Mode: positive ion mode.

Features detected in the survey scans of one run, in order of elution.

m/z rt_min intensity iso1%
146.985 16.29 3.5e1 -
143.963 16.29 2.8e1 -
675.681 16.29 1.7e1 -
676.684 16.29 2.7e1 -
583.617 16.29 2.3e1 -
622.628 16.30 4.7e1 -
548.537 16.30 3.5e1 -
537.515 16.30 2.4e1 -
927.255 16.30 1.7e1 -
698.652 16.30 1.6e1 -
479.437 16.30 1.3e1 -
604.586 16.31 5.3e1 -
660.638 16.31 3.2e1 -
658.636 16.31 2.9e1 -
551.535 16.31 2.6e1 -
670.639 16.31 2.2e1 -
217.110 16.31 1.9e1 -
105.959 16.31 1.0e1 -
662.660 16.32 3.7e1 -
143.965 16.32 3.5e1 -
510.512 16.32 3.1e1 36
690.668 16.32 2.9e1 -
526.546 16.32 2.2e1 -
574.537 16.33 3.4e1 -
549.529 16.33 2.4e1 -
182.970 16.33 2.2e1 -
676.668 16.34 3.6e1 -
605.589 16.34 3.6e1 -
525.525 16.34 2.1e1 -
665.672 16.34 2.0e1 -
687.643 16.34 1.8e1 -
470.462 16.34 1.1e1 -
509.495 16.34 1.0e1 -
602.568 16.35 3.6e1 -
581.583 16.35 3.4e1 -
102.133 16.35 3.4e1 -
634.630 16.35 5.1e1 -
659.631 16.35 2.8e1 -
656.620 16.35 2.5e1 -
532.498 16.35 1.9e1 -
113.021 16.35 9.1e0 -
608.624 16.36 5.5e1 -
590.581 16.36 4.5e1 -
619.608 16.36 3.4e1 -
575.547 16.36 2.2e1 -
691.738 16.36 8.1e0 -
548.528 16.37 3.0e1 -
406.337 16.37 2.2e1 -
496.502 16.37 2.1e1 -
102.094 16.37 1.9e1 -
677.681 16.37 1.7e1 -
716.201 16.37 9.1e0 -
157.091 16.37 9.1e0 -
524.533 16.38 3.5e1 -
540.558 16.38 3.1e1 51
508.488 16.38 2.3e1 -
520.501 16.38 2.1e1 -
712.684 16.38 1.2e1 -
147.947 16.38 8.9e0 -
648.648 16.39 4.4e1 -
646.630 16.39 4.1e1 -
609.620 16.39 3.7e1 -
643.615 16.39 2.2e1 -
710.664 16.39 2.0e1 -
604.589 16.40 4.9e1 -
628.589 16.40 3.7e1 -
617.578 16.40 3.1e1 -
537.532 16.40 2.4e1 -
637.650 16.40 2.4e1 -
170.101 16.40 1.7e1 -
758.737 16.40 1.2e1 -
100.018 16.40 1.0e1 -
612.194 16.40 4.6e1 -
146.987 16.40 4.6e1 -
552.564 16.40 4.3e1 -
536.529 16.40 4.2e1 -
617.592 16.40 3.0e1 -
597.629 16.40 1.9e1 -
675.670 16.40 1.6e1 -
697.695 16.40 1.3e1 -
472.489 16.40 1.0e1 -
569.487 16.40 9.1e0 -
618.611 16.41 4.8e1 -
632.628 16.41 4.5e1 -
561.525 16.41 2.2e1 -
542.582 16.41 2.0e1 -
506.473 16.41 1.7e1 -
748.763 16.41 1.5e1 -
713.660 16.41 1.4e1 -
184.994 16.42 2.5e1 -
703.635 16.42 1.5e1 -
598.661 16.42 1.5e1 -
112.019 16.43 4.8e1 -
102.133 16.43 3.3e1 -
678.680 16.43 2.9e1 -
546.508 16.43 2.5e1 -
624.223 16.43 2.2e1 -
136.026 16.43 1.6e1 -
112.522 16.43 1.4e1 -
526.439 16.43 1.2e1 -
719.730 16.43 1.1e1 -
660.648 16.44 4.1e1 -
630.602 16.44 4.0e1 -
633.611 16.44 3.2e1 -
520.492 16.44 2.3e1 -
523.510 16.44 2.1e1 -
600.563 16.44 2.1e1 -
611.195 16.45 5.3e1 -
590.571 16.45 4.6e1 -
609.626 16.45 3.5e1 -
704.691 16.45 3.1e1 -
273.174 16.45 2.8e1 -
140.996 16.45 2.1e1 -
391.297 16.45 1.5e1 -
531.436 16.45 1.1e1 -
594.599 16.46 5.7e1 61
538.543 16.46 4.2e1 -
605.575 16.46 3.7e1 -
602.582 16.46 3.7e1 -
714.665 16.46 2.0e1 -
568.585 16.46 4.5e1 50
662.668 16.46 3.2e1 -
603.573 16.46 2.8e1 -
649.649 16.46 2.5e1 -
508.484 16.46 2.0e1 -
141.991 16.46 1.4e1 -
759.216 16.46 1.0e1 -
112.021 16.47 3.7e1 -
676.672 16.47 3.3e1 -
551.547 16.47 3.0e1 -
561.525 16.47 2.3e1 -
570.461 16.47 2.3e1 -
533.482 16.47 1.8e1 -
525.538 16.47 1.5e1 -
750.748 16.47 1.0e1 -
505.453 16.47 9.1e0 -
606.603 16.48 5.6e1 60
700.578 16.48 2.7e1 -
549.538 16.48 2.7e1 -
645.616 16.48 2.0e1 -
598.638 16.48 1.6e1 -
102.093 16.48 1.6e1 -
592.584 16.49 5.8e1 -
566.577 16.49 4.8e1 -
632.616 16.49 4.5e1 -
612.567 16.49 3.1e1 -
539.539 16.49 2.5e1 -
717.632 16.49 1.3e1 -
124.092 16.49 1.1e1 -
574.532 16.50 2.6e1 -
637.665 16.50 1.9e1 -
518.477 16.50 1.3e1 -
759.216 16.50 1.0e1 -
638.653 16.51 2.8e1 -
642.604 16.51 2.7e1 -
573.527 16.51 2.3e1 -
716.703 16.51 1.7e1 -
577.556 16.51 3.1e1 -
553.558 16.51 2.9e1 -
182.201 16.51 2.7e1 -
184.994 16.51 2.1e1 -
734.732 16.51 1.6e1 -
531.464 16.51 1.4e1 -
147.938 16.51 8.8e0 -
591.573 16.52 3.7e1 -
103.961 16.52 3.0e1 -
588.553 16.52 2.8e1 -
690.694 16.52 1.8e1 -
102.134 16.53 4.4e1 -
596.619 16.53 3.8e1 -
647.640 16.53 3.0e1 -
631.609 16.53 2.7e1 -
565.560 16.53 2.7e1 -
668.638 16.53 1.9e1 -
170.104 16.53 1.6e1 -
509.509 16.53 1.5e1 -
730.708 16.53 1.5e1 -
111.525 16.53 1.2e1 -
142.100 16.53 9.1e0 -
634.630 16.54 5.3e1 65
554.578 16.54 3.7e1 -
616.593 16.54 3.6e1 -
674.676 16.54 2.3e1 -
742.745 16.54 9.1e0 -
666.677 16.55 3.7e1 -
597.605 16.55 1.9e1 -
541.558 16.55 1.7e1 -
497.499 16.55 1.1e1 -
691.691 16.56 2.3e1 -
413.281 16.56 2.0e1 -
685.641 16.56 1.9e1 -
217.112 16.56 1.9e1 -
669.611 16.56 1.8e1 -
149.941 16.56 1.1e1 -
562.536 16.57 3.5e1 -
560.521 16.57 2.5e1 -
453.789 16.57 1.1e1 -
273.176 16.57 2.8e1 -
229.149 16.57 1.4e1 -
523.520 16.57 1.2e1 -
608.622 16.58 5.3e1 -
582.605 16.58 4.6e1 -
589.545 16.58 2.8e1 -
696.672 16.58 2.2e1 -
715.217 16.58 1.4e1 -
141.000 16.58 1.4e1 -
527.440 16.58 1.3e1 -
622.638 16.59 4.7e1 -
338.350 16.59 4.7e1 -
672.643 16.59 2.9e1 -
556.581 16.59 2.2e1 -
657.621 16.59 2.2e1 -
537.526 16.59 2.1e1 -
561.527 16.59 1.9e1 -
570.615 16.59 1.5e1 -
599.539 16.59 1.5e1 -
592.594 16.60 4.4e1 -
662.665 16.60 4.4e1 -
637.632 16.60 2.7e1 -
665.681 16.60 1.8e1 -
559.498 16.60 1.7e1 -
710.672 16.60 1.6e1 -
250.191 16.60 1.2e1 -
618.608 16.61 4.2e1 -
553.546 16.61 2.7e1 -
575.537 16.61 2.6e1 -
628.603 16.61 1.5e1 -
544.510 16.61 1.5e1 -
730.718 16.61 1.0e1 -
705.712 16.61 1.0e1 -
643.603 16.62 2.4e1 -
645.608 16.62 2.2e1 -
507.475 16.62 2.0e1 -
102.082 16.62 1.9e1 -
528.553 16.62 1.3e1 -
624.644 16.62 3.8e1 -
601.553 16.62 2.1e1 -
627.568 16.62 1.5e1 -
602.571 16.63 3.4e1 -
646.640 16.63 3.4e1 -
595.601 16.63 2.7e1 -
100.510 16.63 1.4e1 -
506.469 16.63 1.4e1 -
688.690 16.64 2.2e1 -
654.655 16.64 1.9e1 -
547.516 16.64 1.5e1 -
167.041 16.65 5.5e1 -
562.541 16.65 3.3e1 -
614.567 16.65 2.6e1 -
509.482 16.65 1.3e1 -
527.534 16.66 2.1e1 -
661.631 16.66 1.9e1 -
698.663 16.66 1.5e1 -
531.476 16.66 1.1e1 -
536.528 16.67 3.6e1 -
783.596 16.67 3.2e1 -
565.561 16.67 2.5e1 -
534.515 16.67 2.0e1 -
359.247 16.67 1.3e1 -
750.695 16.67 8.1e0 -
638.660 16.68 3.5e1 -
522.507 16.68 2.9e1 -
100.514 16.68 1.5e1 -
710.668 16.68 1.4e1 -
693.717 16.68 1.2e1 -
515.420 16.68 1.2e1 -
331.220 16.68 1.1e1 -
648.645 16.68 3.7e1 -
510.497 16.68 2.7e1 -
702.691 16.68 2.0e1 -
558.505 16.68 1.9e1 -
611.553 16.68 1.4e1 -
136.025 16.68 1.2e1 -
588.563 16.69 2.8e1 -
682.642 16.69 2.3e1 -
549.522 16.69 2.0e1 -
717.714 16.69 1.5e1 -
467.445 16.69 1.0e1 -
630.598 16.70 3.3e1 -
690.692 16.70 2.9e1 62
617.580 16.70 2.8e1 -
631.609 16.70 2.7e1 -
659.625 16.70 2.3e1 -
686.670 16.70 1.5e1 -
543.453 16.70 1.1e1 -
650.672 16.71 4.1e1 -
596.625 16.71 3.8e1 -
676.675 16.71 2.7e1 -
546.503 16.71 2.1e1 -
509.485 16.71 1.5e1 -
355.300 16.71 1.4e1 -
102.096 16.71 1.4e1 -
102.079 16.71 1.3e1 -
399.327 16.71 1.3e1 -
520.493 16.72 2.1e1 -
217.112 16.72 2.0e1 -
697.642 16.72 1.4e1 -
752.734 16.72 1.0e1 -
513.529 16.72 8.6e0 -
608.625 16.73 5.0e1 -
496.505 16.73 2.3e1 -
518.477 16.73 1.4e1 -
612.541 16.73 1.3e1 -
738.674 16.73 9.1e0 -
636.645 16.73 4.4e1 -
568.593 16.73 4.4e1 -
596.612 16.73 4.3e1 -
564.553 16.73 3.8e1 -
660.657 16.73 3.5e1 -
586.545 16.73 2.1e1 -
643.613 16.73 1.7e1 -
855.232 16.73 1.4e1 -
157.088 16.73 9.1e0 -
580.588 16.74 5.0e1 -
338.351 16.74 4.6e1 -
182.197 16.74 3.2e1 -
548.530 16.74 2.4e1 -
688.669 16.74 2.3e1 -
487.390 16.74 1.7e1 -
584.626 16.74 1.5e1 -
648.655 16.75 3.8e1 -
392.295 16.75 3.5e1 -
562.549 16.75 3.1e1 -
572.527 16.75 2.2e1 -
142.101 16.75 9.1e0 -
618.600 16.76 4.8e1 -
620.625 16.76 4.7e1 -
632.623 16.76 3.6e1 -
146.989 16.76 3.6e1 -
690.676 16.76 3.4e1 -
574.547 16.76 2.9e1 -
563.533 16.76 2.6e1 -
764.731 16.76 9.1e0 -
604.592 16.77 3.8e1 -
554.585 16.77 3.5e1 -
649.645 16.77 2.5e1 -
742.698 16.77 2.0e1 -
557.486 16.77 1.3e1 -
141.004 16.77 1.2e1 -
530.473 16.77 1.0e1 -
514.532 16.77 9.9e0 -
616.590 16.78 3.0e1 -
593.583 16.78 3.0e1 -
560.526 16.78 2.5e1 -
521.491 16.78 1.7e1 -
129.994 16.78 1.2e1 -
102.131 16.79 4.8e1 -
550.534 16.79 3.8e1 -
619.603 16.79 3.4e1 -
497.490 16.79 1.1e1 -
550.546 16.79 3.3e1 -
647.624 16.79 2.7e1 -
551.547 16.79 2.4e1 -
215.133 16.79 1.9e1 -
124.095 16.79 1.2e1 -
541.457 16.79 1.0e1 -
315.194 16.79 9.1e0 -
438.399 16.79 9.1e0 -
646.632 16.80 3.9e1 -
602.573 16.80 3.6e1 -
577.558 16.80 2.8e1 -
631.591 16.80 2.7e1 -
541.133 16.80 2.7e1 -
589.559 16.80 2.4e1 -
510.512 16.80 2.1e1 -
533.491 16.80 2.0e1 -
112.019 16.80 1.0e1 -
582.607 16.81 4.4e1 -
591.563 16.81 2.5e1 -
522.522 16.81 2.4e1 -
659.617 16.81 2.3e1 -
615.557 16.81 1.8e1 -
634.629 16.82 3.8e1 -
562.535 16.82 3.5e1 -
669.623 16.82 1.2e1 -
184.992 16.82 1.0e1 -
619.449 16.82 9.1e0 -
182.201 16.83 2.9e1 -
628.592 16.83 2.3e1 -
601.562 16.83 2.0e1 -
147.942 16.83 1.0e1 -
552.554 16.84 4.5e1 -
660.643 16.84 3.7e1 -
644.631 16.84 3.5e1 -
638.639 16.84 3.2e1 -
708.700 16.84 2.2e1 -
259.160 16.84 1.1e1 -
590.579 16.84 4.2e1 -
524.526 16.84 2.8e1 -
611.633 16.84 2.7e1 -
655.654 16.84 1.4e1 -
514.544 16.84 1.0e1 -
489.439 16.84 9.6e0 -
608.612 16.85 5.5e1 -
576.549 16.85 5.0e1 -
537.531 16.85 2.0e1 -
569.607 16.85 2.0e1 -
496.487 16.85 1.9e1 -
484.510 16.85 1.6e1 -
102.073 16.85 1.3e1 -
